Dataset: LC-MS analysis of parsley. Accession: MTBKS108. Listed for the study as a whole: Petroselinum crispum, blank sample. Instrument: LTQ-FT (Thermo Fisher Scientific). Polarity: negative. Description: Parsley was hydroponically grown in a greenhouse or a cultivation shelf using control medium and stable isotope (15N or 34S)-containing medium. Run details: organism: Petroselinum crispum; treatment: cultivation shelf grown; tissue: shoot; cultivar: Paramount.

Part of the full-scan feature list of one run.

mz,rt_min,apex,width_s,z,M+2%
607.1882,34.65,1.2e5,23,1,-
671.3134,34.65,3.2e4,15,1,-
345.0828,34.65,2.8e4,33,-,-
979.2952,34.65,2.5e4,17,1,-
607.2246,34.65,2.2e4,17,1,-
405.0498,34.69,3.2e4,14,-,-
723.2352,34.69,2.1e4,17,1,-
469.1564,34.72,2.9e4,17,1,-
641.1725,34.72,2.6e4,27,1,-
585.1825,34.75,9.5e4,21,1,-
631.2457,34.75,6.7e4,15,1,7
285.0978,34.75,4.1e4,19,1,-
509.2240,34.75,2.6e4,17,-,-
593.2088,34.75,2.5e4,25,1,-
609.2402,34.79,7.9e4,17,1,-
331.1034,34.79,3.4e4,19,-,-
757.1835,34.82,2.5e4,12,-,-
1003.3524,34.86,2.3e4,19,1,-
711.3444,34.89,1.1e5,13,1,9
471.2083,34.89,5.8e4,15,1,-
725.2875,34.89,4.8e4,15,1,-
749.3448,34.89,3.6e4,15,1,-
761.3083,34.89,3.2e4,18,1,-
749.3082,34.93,2.4e4,14,1,-
737.2507,34.97,3.6e4,16,1,-
725.2507,34.97,3.3e4,16,1,-
735.2718,34.97,2.5e4,18,1,-
765.2244,34.97,2.4e4,10,1,-
841.2984,34.97,2.3e4,10,1,-
687.2138,35.00,3.6e4,12,1,-
817.2409,35.00,3.3e4,12,1,-
711.2717,35.00,2.5e4,10,1,-
665.2296,35.03,4.5e4,24,1,-
437.1664,35.06,1.1e5,16,1,-
609.1461,35.06,1.0e5,16,1,-
569.2087,35.06,3.6e4,20,1,-
481.1927,35.09,5.6e4,20,1,-
343.1033,35.09,2.2e4,18,-,-
835.2148,35.12,8.5e4,12,1,-
561.1458,35.16,9.5e4,12,1,-
843.2776,35.16,4.1e4,12,1,-
525.2191,35.16,3.0e4,17,-,-
515.2345,35.16,2.9e4,17,-,-
935.2307,35.16,2.7e4,10,1,-
901.3198,35.16,2.4e4,14,1,-
517.1562,35.19,4.9e4,27,1,-
805.2408,35.19,2.9e4,14,1,-
935.2673,35.19,2.5e4,24,1,-
813.3031,35.23,2.9e4,17,-,-
563.1617,35.26,8.2e4,27,1,-
539.1980,35.26,6.3e4,23,1,-
477.1613,35.29,4.0e4,17,1,-
387.1295,35.29,3.5e4,17,1,-
427.1821,35.32,3.3e4,15,1,-
871.3453,35.32,3.1e4,13,1,-
293.1240,35.35,1.1e5,9,-,-
511.1457,35.35,7.2e4,15,1,-
681.2607,35.35,4.4e4,11,1,-
409.1714,35.35,2.5e4,20,-,-
285.0615,35.41,4.3e4,14,1,-
455.0973,35.45,5.8e4,18,1,-
485.1877,35.45,5.7e4,15,1,-
569.2452,35.45,2.6e4,17,-,-
587.2556,35.48,4.9e4,17,1,-
659.2767,35.48,4.7e4,21,1,-
805.3345,35.48,4.1e4,19,1,-
749.3082,35.52,2.5e4,19,1,-
438.1339,35.52,2.2e4,20,-,-
835.3452,35.56,1.1e5,13,1,9
777.3396,35.56,3.7e4,19,1,-
415.1376,35.56,2.6e4,17,1,36
761.3082,35.60,6.5e4,13,1,10
442.1566,35.60,4.0e4,19,1,-
393.1766,35.60,3.8e4,27,1,-
811.3241,35.60,2.6e4,17,1,-
513.1825,35.60,2.2e4,19,1,-
497.1876,35.60,2.1e4,23,-,-
461.1664,35.63,7.4e4,23,1,-
569.2088,35.63,3.6e4,23,-,-
475.1457,35.63,2.6e4,27,-,-
457.1926,35.66,9.2e4,13,1,-
523.2034,35.66,7.8e4,25,1,-
711.1416,35.70,2.7e4,19,1,-
353.1449,35.70,2.2e4,8,-,-
515.2346,35.77,8.2e4,18,1,-
865.3561,35.80,3.8e4,14,1,-
614.1821,35.80,2.1e4,23,-,-
809.3445,35.83,1.0e5,12,1,10
967.4608,35.83,6.9e4,14,1,15
795.3298,35.83,3.7e4,14,1,-
893.3147,35.83,2.1e4,17,1,-
707.2407,35.87,1.1e5,12,1,-
353.1452,35.87,6.1e4,17,1,-
915.2785,35.87,2.3e4,25,-,-
801.2467,35.87,2.3e4,12,-,-
633.2404,35.90,3.0e4,12,1,-
757.2564,35.90,2.8e4,25,1,-
690.9366,35.90,2.3e4,21,-,-
978.2977,35.93,1.0e5,25,-,-
509.2241,35.93,2.6e4,27,-,-
